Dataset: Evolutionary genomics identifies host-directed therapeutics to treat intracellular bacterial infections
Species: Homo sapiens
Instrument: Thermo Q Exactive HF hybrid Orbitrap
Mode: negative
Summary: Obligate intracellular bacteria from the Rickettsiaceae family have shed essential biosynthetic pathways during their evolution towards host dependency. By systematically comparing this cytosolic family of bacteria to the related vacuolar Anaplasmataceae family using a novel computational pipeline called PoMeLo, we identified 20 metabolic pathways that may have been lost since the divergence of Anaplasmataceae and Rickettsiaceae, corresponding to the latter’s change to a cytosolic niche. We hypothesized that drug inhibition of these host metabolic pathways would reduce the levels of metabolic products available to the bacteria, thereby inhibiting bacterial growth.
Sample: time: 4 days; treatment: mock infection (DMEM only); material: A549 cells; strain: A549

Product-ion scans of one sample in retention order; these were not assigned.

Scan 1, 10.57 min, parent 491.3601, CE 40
467.820 610
355.010 545
301.783 999
158.560 577
99.208 536
82.547 577
64.308 584
64.206 584
56.421 495

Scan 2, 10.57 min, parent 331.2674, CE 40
331.267 999
317.996 45
313.257 158
301.795 108
295.245 138
167.031 44
133.834 43
127.000 47
92.016 41
76.969 73

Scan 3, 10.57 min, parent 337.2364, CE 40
301.786 123
255.233 999
96.959 211
76.917 83
66.056 77
59.013 181
50.047 68

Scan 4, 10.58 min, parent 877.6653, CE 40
831.654 839
814.505 524
741.610 947
699.560 999
505.418 458
424.286 497
407.254 634
362.285 507
301.786 863
206.034 430

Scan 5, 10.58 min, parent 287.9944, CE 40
287.994 45
256.933 46
71.912 38
61.987 87
59.013 999

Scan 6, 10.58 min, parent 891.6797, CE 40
831.654 673
754.702 169
741.608 625
699.557 999
502.568 155
301.776 188

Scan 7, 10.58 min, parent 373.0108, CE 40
331.267 189
306.066 186
301.796 300
141.016 647
127.000 945
91.104 168
61.987 301
59.012 999

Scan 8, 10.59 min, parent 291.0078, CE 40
141.016 304
140.113 105
127.000 999
87.086 88
79.956 201
61.987 278
59.013 973
54.962 93

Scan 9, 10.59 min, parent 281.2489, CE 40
281.248 999
215.970 6

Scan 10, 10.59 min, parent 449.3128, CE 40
408.459 565
391.457 500
318.968 525
301.795 999
123.002 496

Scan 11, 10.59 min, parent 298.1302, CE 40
247.756 63
246.939 71
184.043 999
183.011 73
166.032 233
85.038 56
71.041 62
60.974 320

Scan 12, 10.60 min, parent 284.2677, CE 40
284.268 999
192.527 25
113.114 29
87.260 27
68.506 24
54.177 25

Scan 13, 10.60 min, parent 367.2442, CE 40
301.781 713
283.265 532
266.916 514
202.988 999
142.982 491
59.013 743

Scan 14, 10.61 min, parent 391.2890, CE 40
59.013 999

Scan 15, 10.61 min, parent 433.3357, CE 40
301.795 188
283.264 90
97.778 68
84.722 64
70.326 69
59.013 999

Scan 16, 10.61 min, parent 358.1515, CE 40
301.785 279
184.043 689
69.067 131
60.974 167
59.012 999
53.911 140

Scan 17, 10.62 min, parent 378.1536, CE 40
378.152 658
360.146 126
301.795 533
301.760 165
293.177 329
236.105 303
221.155 503
220.147 308
179.048 98
157.929 117
61.987 999
51.013 105

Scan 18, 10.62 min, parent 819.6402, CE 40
759.620 380
627.520 999
350.288 216
301.787 324
273.879 201

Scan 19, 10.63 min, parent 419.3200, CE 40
402.702 184
311.331 217
301.801 999
255.231 281
183.795 181
154.027 178
141.016 219
60.966 188
59.013 924
59.010 170

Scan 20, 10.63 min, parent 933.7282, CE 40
879.734 131
873.701 408
741.739 143
741.610 999
335.045 122
301.793 227
86.014 153

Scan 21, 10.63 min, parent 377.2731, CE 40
301.791 999
209.489 439
204.326 513
180.657 436
163.885 467
120.760 424
101.339 445
99.152 385
63.905 469
60.318 434

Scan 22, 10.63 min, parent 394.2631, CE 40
354.835 194
312.172 369
309.175 195
301.793 297
265.115 129
183.012 146
167.074 133
166.127 138
61.987 999
59.013 517
56.068 170

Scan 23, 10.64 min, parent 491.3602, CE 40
301.780 999
154.768 581
116.366 579
74.209 635
62.758 681
59.958 535
59.529 599
58.698 570

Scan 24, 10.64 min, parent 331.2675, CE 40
331.267 999
313.258 247
306.101 59
301.783 97
295.247 137
176.930 47
76.969 87
60.974 57

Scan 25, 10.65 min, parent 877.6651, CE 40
831.655 821
741.612 798
699.564 999
594.039 619
550.958 595
301.805 817
148.009 519
97.901 515
65.025 480

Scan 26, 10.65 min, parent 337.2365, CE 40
337.238 270
301.796 147
255.233 999
179.861 74
96.959 154
59.013 151

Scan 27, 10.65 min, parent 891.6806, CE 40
878.900 175
831.656 556
741.615 524
699.560 999
392.171 130
301.807 199
188.775 134
139.178 122
124.007 127
70.940 137
63.053 119

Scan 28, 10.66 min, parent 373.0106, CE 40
301.782 298
141.016 738
127.000 827
61.987 358
59.013 999

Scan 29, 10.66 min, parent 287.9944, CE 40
267.724 44
228.751 51
227.972 62
116.927 44
61.987 50
59.013 999
55.994 41

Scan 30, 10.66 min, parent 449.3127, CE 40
208.189 841
203.122 999
163.670 955
127.208 875
72.695 872
61.988 978
56.607 829

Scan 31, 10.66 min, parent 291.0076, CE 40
239.056 89
161.990 109
141.016 287
127.000 899
125.999 85
79.956 132
61.987 305
59.013 999

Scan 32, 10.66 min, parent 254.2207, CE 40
254.221 999
246.880 55
186.112 95
129.072 52
118.138 53

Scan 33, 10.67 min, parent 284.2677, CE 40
284.268 999
127.921 26
94.066 26
61.987 42

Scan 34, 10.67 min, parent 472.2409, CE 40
268.292 99
141.944 105
113.075 90
84.896 95
61.987 999

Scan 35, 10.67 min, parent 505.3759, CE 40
445.353 74
301.792 32
59.013 999

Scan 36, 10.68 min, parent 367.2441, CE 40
301.806 999
108.922 523
70.996 464
61.987 573

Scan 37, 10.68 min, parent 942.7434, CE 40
829.033 575
606.419 549
388.473 462
301.794 999
152.188 608
82.974 539

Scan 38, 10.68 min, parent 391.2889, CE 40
59.013 999

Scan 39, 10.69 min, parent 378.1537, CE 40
378.153 672
301.814 58
301.777 124
293.177 243
276.043 59
247.178 65
236.105 402
221.154 505
220.147 311
193.159 93
192.116 103
150.963 53
96.959 72
61.987 999

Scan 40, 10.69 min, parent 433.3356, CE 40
283.264 165
270.109 75
204.257 70
191.866 66
141.018 89
59.013 999

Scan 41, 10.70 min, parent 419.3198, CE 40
371.272 214
370.858 164
301.798 451
255.799 219
255.232 212
240.252 192
108.021 171
87.088 140
59.013 999

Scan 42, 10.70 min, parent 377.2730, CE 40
301.809 769
301.775 999
125.847 612
119.030 690
62.968 624

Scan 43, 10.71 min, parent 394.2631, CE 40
344.220 181
301.793 317
138.984 152
61.987 999
59.013 537

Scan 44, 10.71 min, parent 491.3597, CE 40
340.280 295
301.795 999
223.752 267
215.802 444
100.893 307

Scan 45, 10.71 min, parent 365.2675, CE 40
365.272 259
301.799 68
283.264 999
144.830 56
59.013 213

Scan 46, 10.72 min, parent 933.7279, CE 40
919.899 156
873.709 312
741.608 999
563.437 164
301.805 215
292.791 140
153.132 153
124.949 135
92.865 136
80.996 152

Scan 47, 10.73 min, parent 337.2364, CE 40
301.813 93
301.771 159
255.233 999
103.058 40
96.959 76
88.009 36
59.013 169
53.960 38

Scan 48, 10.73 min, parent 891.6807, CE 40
831.656 775
741.607 707
699.562 999
574.894 184
301.803 492
126.078 167
84.894 159

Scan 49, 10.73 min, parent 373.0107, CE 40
338.895 108
331.267 260
301.781 202
250.027 112
193.844 114
144.105 117
141.016 768
136.161 118
127.000 999
61.987 173
59.013 777

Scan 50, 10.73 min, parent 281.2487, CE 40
281.248 999

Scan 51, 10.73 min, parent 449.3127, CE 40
301.808 912
217.003 999
202.989 697
52.952 619
